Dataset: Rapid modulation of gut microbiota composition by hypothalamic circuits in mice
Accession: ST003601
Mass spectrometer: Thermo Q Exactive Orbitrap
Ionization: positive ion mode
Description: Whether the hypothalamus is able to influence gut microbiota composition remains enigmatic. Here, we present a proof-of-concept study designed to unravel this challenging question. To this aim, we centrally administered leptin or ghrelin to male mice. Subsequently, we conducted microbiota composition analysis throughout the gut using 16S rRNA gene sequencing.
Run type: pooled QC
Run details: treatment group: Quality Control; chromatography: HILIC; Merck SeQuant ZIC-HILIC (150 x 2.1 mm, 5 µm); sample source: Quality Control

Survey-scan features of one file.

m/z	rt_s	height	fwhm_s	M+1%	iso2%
97.0635	958	3.4e4	13	-	-
114.0624	961	6.5e5	84	-	-
331.2084	961	1.4e5	16	-	-
312.1663	961	7.5e4	32	-	-
139.9880	961	3.7e4	29	-	-
156.0715	964	4.7e5	16	-	-
205.1188	964	1.5e5	13	-	-
123.0996	964	8.4e4	225	-	-
114.0775	964	5.9e4	45	-	-
160.1080	964	5.5e4	359	-	-
164.1070	964	4.2e4	86	-	-
216.1956	964	3.8e4	26	-	-
146.0965	964	3.6e4	22	-	-
118.0791	968	2.0e6	16	-	-
164.0846	968	1.1e6	16	-	-
157.0739	968	1.1e6	13	-	-
88.0757	968	8.2e5	26	-	-
311.1458	968	7.2e5	13	-	-
164.0909	968	3.6e5	16	-	-
269.1354	968	3.4e5	16	-	-
320.1570	968	3.4e5	10	-	-
333.1277	968	2.6e5	13	-	-
294.2173	968	2.3e5	13	-	-
375.2346	968	2.3e5	16	-	-
93.0448	968	1.9e5	16	-	-
82.0522	968	1.7e5	16	-	-
324.1661	968	1.6e5	16	-	-
312.1773	968	1.5e5	22	-	-
194.0326	968	1.3e5	13	-	-
139.0502	968	1.3e5	38	-	-
339.1425	968	1.0e5	16	-	-
365.0650	968	9.5e4	13	-	-
174.1237	968	9.3e4	125	-	-
117.1023	968	9.1e4	244	-	-
166.0805	968	8.2e4	186	-	-
167.0924	968	7.6e4	13	-	-
406.2946	968	5.7e4	196	-	-
219.1338	968	5.4e4	45	-	-
172.0966	968	4.9e4	80	-	-
130.0610	968	4.9e4	138	-	-
149.0711	968	4.2e4	19	-	-
147.0846	968	4.0e4	67	-	-
244.2018	968	3.9e4	35	-	-
192.1231	968	3.6e4	35	-	-
306.1591	971	5.3e5	16	-	-
187.0698	971	5.1e5	16	-	-
317.2180	971	3.3e5	16	-	-
249.1450	971	7.6e4	26	-	-
138.0662	971	6.6e4	57	-	-
95.0635	971	3.4e4	26	-	-
100.0757	974	1.8e6	22	-	-
409.2443	974	2.9e5	13	-	-
200.0406	974	2.6e5	19	-	-
83.0406	974	1.7e5	29	-	-
208.1807	974	1.3e5	10	-	-
256.0013	974	1.1e5	19	-	-
388.2298	974	1.0e5	13	-	-
97.0396	974	7.7e4	324	-	-
186.0873	974	4.8e4	45	-	-
150.1125	974	4.3e4	54	-	-
137.1073	974	4.2e4	26	-	-
142.0975	974	3.8e4	16	-	-
72.0445	974	3.3e4	19	-	-
123.0553	977	1.1e6	38	-	-
124.0869	977	4.5e5	22	-	-
274.2122	977	4.2e5	13	-	-
349.1901	977	1.7e5	13	-	-
436.7636	977	1.0e5	13	-	-
471.2922	977	9.2e4	13	-	-
343.2336	977	8.3e4	32	-	-
457.2766	977	6.4e4	13	-	-
497.2823	977	5.7e4	29	-	-
439.2296	977	5.4e4	19	-	-
376.3411	977	4.3e4	61	-	-
138.0550	977	3.9e4	45	-	-
161.1284	983	5.0e5	16	-	-
253.1293	983	2.2e5	26	-	-
489.1143	987	9.7e5	16	14	-
347.2285	987	4.5e5	13	-	-
114.0983	987	1.7e5	35	-	-
883.4732	987	7.0e4	16	-	-
185.1160	987	7.0e4	26	-	-
132.0967	987	6.0e4	26	-	-
136.0618	990	1.4e6	792	-	-
349.2301	990	1.3e6	13	13	-
118.0661	990	1.1e6	23	-	-
176.1165	990	1.0e6	13	-	-
197.1008	990	9.5e5	16	-	-
130.0974	990	4.9e5	13	-	-
146.1652	990	3.4e5	16	-	-
158.0924	990	3.3e5	13	-	-
303.2023	990	2.1e5	13	-	-
112.0588	990	2.0e5	23	-	-
278.1530	990	1.6e5	19	-	-
120.0947	990	1.5e5	173	-	-
130.1226	990	1.4e5	198	-	-
184.1443	990	1.4e5	16	-	-
358.1845	990	1.0e5	16	-	-
663.2259	990	9.9e4	13	-	-
275.0434	990	9.5e4	13	-	-
